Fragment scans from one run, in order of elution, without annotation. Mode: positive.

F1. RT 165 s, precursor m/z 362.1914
362.195  1000, 159.117  603, 143.002  107, 320.019  104, 205.115  101,
214.909  96, 317.020  96, 89.061  93, 141.072  90, 287.841  90

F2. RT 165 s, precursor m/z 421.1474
421.144  1000, 323.133  160, 341.134  81, 403.126  70, 320.027  63,
360.911  63, 294.935  60, 175.039  58, 178.090  52, 368.974  52

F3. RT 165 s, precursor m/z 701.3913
644.014  1000, 701.394  580, 645.012  136, 685.781  88, 428.943  84,
475.689  77, 135.003  73, 512.943  70, 84.080  64, 181.059  64

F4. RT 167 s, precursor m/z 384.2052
384.202  1000, 365.121  182, 159.116  120, 205.148  103, 281.157  97,
169.100  94, 319.968  94, 316.914  91, 300.944  68, 358.007  66

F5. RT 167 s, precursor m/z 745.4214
745.424  1000, 644.012  173, 622.033  145, 739.765  145, 475.061  111,
278.906  108, 441.309  99, 670.848  99, 162.940  88, 150.055  85

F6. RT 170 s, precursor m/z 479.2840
479.280  1000, 477.271  158, 372.145  95, 437.969  71, 408.877  69,
144.995  67, 282.007  67, 417.182  67, 440.128  65, 441.038  65

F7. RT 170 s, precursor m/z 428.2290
428.232  1000, 192.109  159, 142.940  150, 145.099  109, 329.115  109,
308.914  103, 425.716  97, 426.200  97, 210.968  92, 385.237  92

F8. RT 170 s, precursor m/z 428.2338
428.229  1000, 205.145  91, 236.913  89, 270.853  82, 226.952  78,
144.078  75, 330.909  75, 342.053  69, 379.456  67, 231.074  65

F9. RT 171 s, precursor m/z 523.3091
523.307  1000, 492.511  97, 242.195  78, 221.128  74, 197.100  64,
258.815  64, 269.226  60, 336.827  56, 404.122  56, 424.905  56

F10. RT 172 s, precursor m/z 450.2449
450.244  1000, 427.757  109, 177.113  100, 87.044  89, 288.902  87,
298.168  85, 136.842  81, 199.131  81, 377.023  81, 448.205  81

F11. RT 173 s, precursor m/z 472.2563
472.257  1000, 167.097  93, 419.926  81, 256.852  75, 339.342  72,
432.980  72, 133.091  70, 177.112  64, 461.262  64, 397.176  60

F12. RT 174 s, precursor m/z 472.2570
472.255  1000, 133.088  183, 188.094  144, 387.907  115, 432.994  112,
191.134  106, 377.999  96, 388.839  96, 336.889  90, 348.807  87

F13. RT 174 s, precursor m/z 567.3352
567.336  1000, 391.299  167, 177.111  146, 385.094  140, 488.819  135,
394.664  123, 389.230  108, 393.974  108, 255.977  96, 446.047  96

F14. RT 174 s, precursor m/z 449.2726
449.275  1000, 80.055  103, 86.867  66, 229.139  66, 89.059  59,
288.921  59, 271.087  53, 343.961  50, 380.946  50, 385.115  48

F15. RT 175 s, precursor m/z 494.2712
494.274  1000, 300.954  110, 144.081  96, 287.149  92, 440.974  92,
394.947  78, 262.933  70, 183.001  68, 440.028  68, 159.116  66

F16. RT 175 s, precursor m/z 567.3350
567.331  1000, 479.055  189, 251.163  134, 392.989  130, 323.999  127,
376.814  117, 177.071  94, 418.859  91, 322.878  88, 463.864  88

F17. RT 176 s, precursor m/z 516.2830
516.284  1000, 210.116  159, 401.105  89, 159.117  87, 358.974  87,
195.124  83, 509.253  81, 392.087  76, 210.998  72, 411.849  72

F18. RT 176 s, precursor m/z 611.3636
611.362  1000, 572.045  118, 350.296  107, 313.111  101, 487.022  98,
384.230  89, 609.346  89, 201.139  86, 476.878  86, 488.796  86

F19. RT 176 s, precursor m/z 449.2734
449.277  1000, 210.921  122, 405.030  107, 259.863  83, 349.072  70,
404.848  68, 327.035  65, 335.112  65, 392.124  65, 221.153  60

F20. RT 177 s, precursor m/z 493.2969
493.300  1000, 466.982  88, 155.098  85, 320.143  82, 83.021  77,
409.851  69, 413.071  69, 104.080  66, 120.080  63, 89.058  62

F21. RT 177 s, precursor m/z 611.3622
611.359  1000, 258.928  132, 414.856  126, 544.791  115, 416.952  109,
132.984  103, 442.908  103, 456.678  98, 531.775  95, 314.784  86

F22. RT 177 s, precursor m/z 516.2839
516.284  1000, 513.252  170, 211.017  139, 472.001  131, 295.172  97,
505.790  92, 314.867  89, 151.041  86, 408.818  81, 305.129  79

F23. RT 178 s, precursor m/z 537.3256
537.323  1000, 177.114  111, 432.870  93, 308.089  79, 203.059  77,
482.436  77, 133.087  75, 510.152  73, 362.844  69, 221.031  67

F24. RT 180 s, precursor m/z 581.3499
581.352  1000, 462.875  109, 87.045  100, 574.275  93, 278.893  91,
309.992  86, 366.267  84, 504.777  77, 451.538  74, 560.892  65

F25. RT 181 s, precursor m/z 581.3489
581.351  1000, 401.053  70, 155.101  64, 304.707  62, 389.111  59,
350.891  54, 256.024  52, 226.952  51, 451.934  49, 579.791  49

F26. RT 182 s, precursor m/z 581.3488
581.352  1000, 579.340  231, 453.973  129, 346.837  126, 368.071  115,
563.247  99, 285.123  96, 276.922  93, 565.240  93, 80.947  91

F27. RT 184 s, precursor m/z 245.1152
245.115  1000, 205.127  103, 222.986  103, 82.030  90, 166.941  82,
226.906  82, 159.118  64, 238.960  64, 163.068  43, 159.068  36

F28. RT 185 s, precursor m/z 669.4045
669.398  1000, 622.030  398, 623.029  121, 438.489  99, 165.103  89,
269.069  79, 368.217  75, 588.825  67, 608.049  67, 608.872  65

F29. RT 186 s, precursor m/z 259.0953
259.096  1000, 224.954  144, 211.049  94, 202.067  91, 95.085  72,
202.191  67, 237.041  60, 226.224  55

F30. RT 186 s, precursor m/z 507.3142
507.311  1000, 505.299  254, 231.066  111, 466.850  111, 173.093  101,
410.008  101, 457.019  87, 90.904  85, 485.807  82, 390.047  79

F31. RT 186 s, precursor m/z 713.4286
713.431  1000, 372.985  126, 668.874  115, 285.022  105, 324.077  102,
697.408  102, 711.432  92, 317.164  87, 400.817  76, 407.134  76

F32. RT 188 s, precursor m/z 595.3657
595.365  1000, 312.099  92, 547.623  92, 568.311  72, 238.118  70,
194.964  67, 251.165  55, 488.875  55, 548.282  55, 268.097  51

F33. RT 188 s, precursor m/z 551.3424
551.341  1000, 549.257  103, 549.794  103, 124.082  86, 511.093  82,
549.333  82, 399.061  78, 469.940  75, 163.970  69, 243.944  67

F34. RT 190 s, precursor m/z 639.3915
639.396  1000, 172.825  69, 636.730  67, 448.928  56, 86.091  52,
432.756  52, 136.044  49, 278.142  49, 394.457  48, 636.465  48

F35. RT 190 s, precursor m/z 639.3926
639.397  1000, 476.253  69, 493.938  61, 448.310  57, 502.894  55,
447.239  54, 602.018  51, 637.362  47, 395.868  46, 568.711  46

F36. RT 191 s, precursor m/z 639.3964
639.398  1000, 412.282  157, 448.303  136, 637.376  132, 631.313  96,
201.162  75, 495.962  73, 430.310  71, 384.901  69, 337.265  67

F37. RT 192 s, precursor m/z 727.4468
727.449  1000, 136.076  231, 518.284  156, 288.134  152, 129.104  141,
681.349  118, 524.235  113, 609.622  102, 195.079  95, 688.347  93

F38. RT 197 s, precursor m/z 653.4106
653.408  1000, 500.258  98, 221.145  80, 476.238  79, 86.096  69,
129.109  69, 80.948  67, 376.153  67, 599.828  62, 607.990  62

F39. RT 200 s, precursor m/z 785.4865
785.496  1000, 773.747  199, 450.863  175, 553.640  143, 754.313  140,
129.101  132, 141.104  129, 538.292  126, 765.726  126, 469.254  120

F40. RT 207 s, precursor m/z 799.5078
799.507  1000, 795.045  132, 797.072  109, 797.554  98, 466.901  85,
655.861  83, 700.676  81, 595.290  79, 797.774  79, 709.911  77

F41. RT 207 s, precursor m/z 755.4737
755.473  1000, 671.041  87, 743.017  87, 366.913  85, 467.234  81,
627.840  78, 712.967  76, 360.664  74, 444.285  66, 460.270  66

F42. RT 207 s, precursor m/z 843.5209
843.527  1000, 841.449  134, 834.886  125, 572.934  107, 766.682  92,
301.153  90, 433.761  88, 441.885  83, 656.638  83, 187.070  81

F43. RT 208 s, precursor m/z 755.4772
755.481  1000, 695.225  214, 86.094  151, 199.112  136, 623.335  134,
656.397  128, 675.571  128, 136.047  125, 714.395  125, 186.121  122

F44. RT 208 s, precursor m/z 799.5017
799.499  1000, 772.304  119, 708.003  94, 751.170  74, 209.087  70,
542.633  70, 539.332  69, 144.088  67, 348.177  67, 449.182  67

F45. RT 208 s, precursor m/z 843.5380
843.532  1000, 826.612  200, 829.789  183, 841.553  151, 841.370  149,
802.410  126, 822.411  124, 534.333  121, 600.969  121, 839.512  114

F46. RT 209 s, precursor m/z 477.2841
477.287  1000, 133.092  127, 202.959  124, 333.089  124, 173.029  117,
217.035  117, 450.078  105, 402.190  102, 189.164  95, 412.044  92

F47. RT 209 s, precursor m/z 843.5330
843.528  1000, 166.064  146, 765.865  109, 162.920  104, 597.809  99,
841.513  99, 318.163  91, 616.682  91, 734.847  91, 839.202  91

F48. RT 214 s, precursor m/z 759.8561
86.097  1000, 120.082  857, 217.084  504, 129.103  389, 159.093  349,
694.434  210, 84.044  195, 719.408  170, 170.060  168, 675.370  168

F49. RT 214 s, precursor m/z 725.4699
725.462  1000, 120.079  261, 84.043  188, 129.103  182, 722.480  144,
570.631  138, 86.094  130, 159.092  130, 713.519  126, 681.863  125

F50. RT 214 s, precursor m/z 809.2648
159.093  1000, 120.082  901, 86.096  814, 129.105  625, 245.080  514,
136.075  494, 741.832  403, 788.375  399, 169.136  375, 803.539  360

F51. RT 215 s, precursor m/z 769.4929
769.484  1000, 120.080  302, 240.138  270, 86.096  195, 737.495  195,
102.055  191, 129.102  159, 755.283  144, 764.246  144, 732.302  140

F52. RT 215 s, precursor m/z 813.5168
813.511  1000, 742.834  239, 120.081  194, 806.240  174, 199.106  172,
782.189  170, 366.141  166, 785.085  163, 779.672  159, 753.833  148

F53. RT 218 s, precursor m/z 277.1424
117.066  1000, 171.031  827, 233.022  655

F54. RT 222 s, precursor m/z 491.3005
491.300  1000, 488.297  270, 133.095  167, 203.023  149, 89.066  135,
459.273  103, 140.070  101, 346.888  101, 205.054  95, 403.831  92

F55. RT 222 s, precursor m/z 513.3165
513.313  1000, 399.314  192, 133.094  180, 137.083  180, 88.047  165,
173.140  157, 511.264  145, 143.109  141, 262.929  129, 401.385  129

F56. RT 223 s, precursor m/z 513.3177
513.313  1000, 89.063  142, 450.494  122, 356.032  113, 358.289  83,
474.070  83, 390.228  81, 510.350  79, 172.957  74, 328.136  72

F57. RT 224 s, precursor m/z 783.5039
783.498  1000, 758.303  169, 778.464  167, 444.233  131, 403.167  113,
183.191  102, 477.124  99, 472.224  95, 497.210  95, 698.777  95

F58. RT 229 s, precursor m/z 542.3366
542.334  1000, 89.059  230, 147.105  123, 391.204  87, 85.064  85,
366.965  85, 453.110  85, 187.120  78, 313.087  76, 337.901  69

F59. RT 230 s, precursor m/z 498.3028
205.148  1000, 141.025  895, 133.088  754, 496.292  701, 159.111  666,
101.093  649, 263.193  649, 428.110  649, 101.059  597, 420.282  597

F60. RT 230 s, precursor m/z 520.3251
520.319  1000, 161.120  134, 103.065  126, 101.060  97, 223.162  80,
336.078  76, 258.982  74, 428.060  72, 81.030  70, 329.070  70

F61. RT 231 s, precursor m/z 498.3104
498.313  1000, 415.326  95, 443.268  92, 147.105  67, 261.102  64,
306.960  64, 161.135  57, 456.875  57, 220.147  56, 257.136  56

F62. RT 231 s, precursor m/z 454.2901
451.719  1000, 187.119  893, 430.934  893, 182.929  851, 365.963  851,
372.971  851, 246.946  830, 376.883  808, 103.076  766, 97.096  744

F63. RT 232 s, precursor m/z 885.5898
870.762  1000, 860.101  776, 883.361  776, 802.210  715, 883.771  653,
865.317  643, 883.206  643, 827.138  561, 876.888  541, 120.079  531

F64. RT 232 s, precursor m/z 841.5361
838.561  1000, 129.103  890, 457.287  756, 828.295  707, 836.982  635,
523.001  622, 625.426  610, 718.439  537, 824.686  537, 130.063  500

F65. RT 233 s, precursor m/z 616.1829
616.176  1000, 333.950  244, 540.014  209, 316.941  192, 462.191  188,
189.094  167, 551.277  162, 613.862  158, 374.038  154, 477.981  154

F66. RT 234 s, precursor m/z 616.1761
616.179  1000, 557.189  77, 446.792  64, 517.087  64, 614.032  60,
540.443  58, 442.964  57, 147.088  55, 151.981  55, 374.024  52

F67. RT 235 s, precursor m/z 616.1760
616.178  1000, 557.160  134, 558.164  73, 555.160  65, 299.239  62,
392.054  62, 336.944  52, 198.140  49, 331.950  47, 358.798  47

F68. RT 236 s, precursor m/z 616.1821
616.175  1000, 557.163  203, 498.149  128, 289.941  56, 486.798  52,
479.981  46, 558.166  43, 477.996  42, 499.153  40, 158.096  39

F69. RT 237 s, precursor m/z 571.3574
571.354  1000, 345.875  112, 222.150  108, 209.125  100, 384.974  96,
263.191  81, 133.091  77, 164.080  77, 213.970  77, 490.226  77

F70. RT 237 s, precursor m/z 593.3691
593.371  1000, 590.360  163, 308.122  145, 437.979  142, 520.445  93,
326.882  86, 217.044  78, 591.333  75, 248.941  70, 307.222  70

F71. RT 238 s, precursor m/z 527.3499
103.074  1000, 415.728  795, 320.887  654, 525.338  654, 243.148  615,
238.146  590, 293.198  538, 465.419  513, 206.144  474, 167.013  449

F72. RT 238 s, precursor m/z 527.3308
527.329  1000, 209.137  96, 121.087  94, 177.116  88, 189.134  88,
199.021  88, 179.028  82, 362.869  82, 491.801  80, 91.073  78

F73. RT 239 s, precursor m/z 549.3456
549.346  1000, 191.127  208, 196.122  127, 430.815  116, 496.203  116,
507.526  108, 252.140  100, 133.089  97, 364.150  94, 319.192  91

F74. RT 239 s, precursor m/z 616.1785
616.173  1000, 557.167  211, 498.143  123, 540.000  117, 614.159  85,
558.160  81, 558.015  69, 167.949  64, 267.938  57, 249.934  56

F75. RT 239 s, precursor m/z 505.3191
505.318  1000, 503.313  162, 446.020  119, 155.101  102, 273.252  99,
130.104  97, 321.188  92, 366.874  92, 435.271  92, 503.349  90

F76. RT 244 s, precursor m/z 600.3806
600.377  1000, 582.432  127, 148.105  108, 281.930  108, 109.065  103,
420.821  103, 534.170  96, 489.731  93, 451.232  91, 597.886  91

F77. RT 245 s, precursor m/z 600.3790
600.374  1000, 598.392  147, 137.012  135, 539.312  135, 582.610  126,
182.125  114, 465.098  114, 324.007  109, 117.094  97, 534.205  97

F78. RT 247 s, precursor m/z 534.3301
534.335  1000, 374.212  140, 532.216  135, 89.058  125, 210.848  120,
333.169  115, 198.947  107, 355.178  100, 253.041  97, 381.258  97

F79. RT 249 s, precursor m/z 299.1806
299.181  1000, 161.129  127, 215.905  117, 233.899  117, 281.212  91,
137.100  78, 150.048  78, 282.276  72, 162.908  65, 255.217  65

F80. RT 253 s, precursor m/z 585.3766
585.372  1000, 299.144  205, 103.076  178, 562.553  175, 583.249  172,
583.406  158, 101.095  139, 469.126  135, 367.033  132, 492.758  116

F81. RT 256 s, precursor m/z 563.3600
164.925  1000, 252.164  1000, 431.055  978, 182.123  934, 191.125  911,
101.095  778, 395.779  756, 420.844  756, 133.081  734, 478.289  734

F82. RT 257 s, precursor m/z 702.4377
644.012  1000, 645.006  120, 158.968  114, 646.006  105, 216.137  101,
131.109  93, 109.066  86, 665.914  86, 243.148  78, 103.076  74

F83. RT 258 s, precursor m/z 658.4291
658.421  1000, 89.063  171, 337.286  141, 124.081  138, 655.945  138,
165.101  132, 369.233  132, 282.959  128, 351.158  125, 205.138  109

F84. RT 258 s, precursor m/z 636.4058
636.410  1000, 436.054  160, 600.878  154, 249.176  141, 593.410  137,
347.716  111, 529.146  111, 103.074  108, 431.254  108, 446.258  108

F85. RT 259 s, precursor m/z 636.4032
636.409  1000, 221.140  172, 89.062  145, 321.247  139, 355.230  135,
354.931  120, 217.141  114, 571.704  111, 384.353  105, 498.262  99

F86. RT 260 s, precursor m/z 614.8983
614.891  1000, 147.098  320, 455.055  238, 299.144  233, 555.679  233,
527.348  227, 550.048  215, 333.859  209, 320.934  192, 419.513  192

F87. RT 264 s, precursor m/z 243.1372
243.136  1000, 184.888  166, 228.874  97, 234.936  84, 188.127  74,
197.083  61, 215.893  50

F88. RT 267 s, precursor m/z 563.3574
563.355  1000, 101.060  147, 201.112  131, 471.089  125, 193.134  122,
522.819  122, 544.267  119, 329.976  116, 345.196  110, 501.786  110

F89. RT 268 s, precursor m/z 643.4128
643.410  1000, 388.387  237, 271.178  233, 569.572  228, 492.825  181,
509.897  181, 641.406  181, 641.724  181, 84.043  177, 508.685  163

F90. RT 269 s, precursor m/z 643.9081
643.909  1000, 172.112  449, 536.682  425, 267.149  402, 227.155  354,
279.188  339, 620.864  331, 186.128  323, 301.093  307, 244.170  299

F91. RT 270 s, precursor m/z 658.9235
658.925  1000, 294.839  261, 133.085  239, 190.943  186, 400.881  177,
620.475  177, 656.390  177, 657.400  177, 579.302  173, 655.354  159

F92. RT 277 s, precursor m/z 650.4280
278.704  1000, 491.319  1000, 201.135  946, 530.687  919, 434.873  865,
451.210  865, 646.733  865, 319.182  811, 497.883  811, 585.296  730

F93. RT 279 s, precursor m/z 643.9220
643.917  1000, 425.752  292, 161.119  285, 469.333  277, 169.034  263,
350.825  255, 641.402  255, 641.739  255, 143.105  241, 357.063  233

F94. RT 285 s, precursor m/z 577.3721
577.379  1000, 191.112  152, 315.170  120, 540.205  120, 385.190  104,
421.251  104, 308.255  101, 168.069  98, 353.848  98, 575.446  95

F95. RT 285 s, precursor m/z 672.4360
672.434  1000, 495.800  142, 636.919  118, 177.112  113, 346.750  113,
191.034  107, 101.093  104, 555.317  104, 322.246  101, 528.869  101

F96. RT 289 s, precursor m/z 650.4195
650.419  1000, 602.874  190, 182.012  164, 347.781  164, 647.913  164,
564.133  159, 290.970  154, 607.284  154, 317.205  149, 228.889  144

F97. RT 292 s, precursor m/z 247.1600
124.088  1000, 194.133  169, 189.120  104, 202.919  104, 224.999  102,
201.082  81, 148.082  77, 217.887  77, 124.061  74, 174.996  56

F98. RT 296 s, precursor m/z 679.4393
679.440  1000, 353.292  130, 677.457  120, 530.849  112, 190.100  107,
565.344  101, 618.533  99, 631.041  96, 133.084  91, 558.622  91

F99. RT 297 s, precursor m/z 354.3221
331.306  1000, 332.304  701, 313.297  421, 149.100  198, 113.080  192,
95.011  157, 131.076  157, 334.259  151, 349.316  132, 97.105  126

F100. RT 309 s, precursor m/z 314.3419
314.343  1000, 117.080  124, 312.361  101, 102.091  77, 211.076  66,
281.107  53, 259.086  50

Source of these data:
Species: Homo sapiens
MS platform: maXis
Preparation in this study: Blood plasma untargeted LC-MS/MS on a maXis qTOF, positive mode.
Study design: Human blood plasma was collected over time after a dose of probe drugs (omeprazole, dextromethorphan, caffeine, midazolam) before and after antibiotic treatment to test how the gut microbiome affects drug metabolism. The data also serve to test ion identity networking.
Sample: time: 005 min after dosing; treatment: probe drugs (omeprazole, dextromethorphan, caffeine, midazolam); material: blood plasma; method: LC-MS/MS positive mode maXis; clinical group: before antibiotics
Dataset: INN - Drug Metabolism Blood
MassIVE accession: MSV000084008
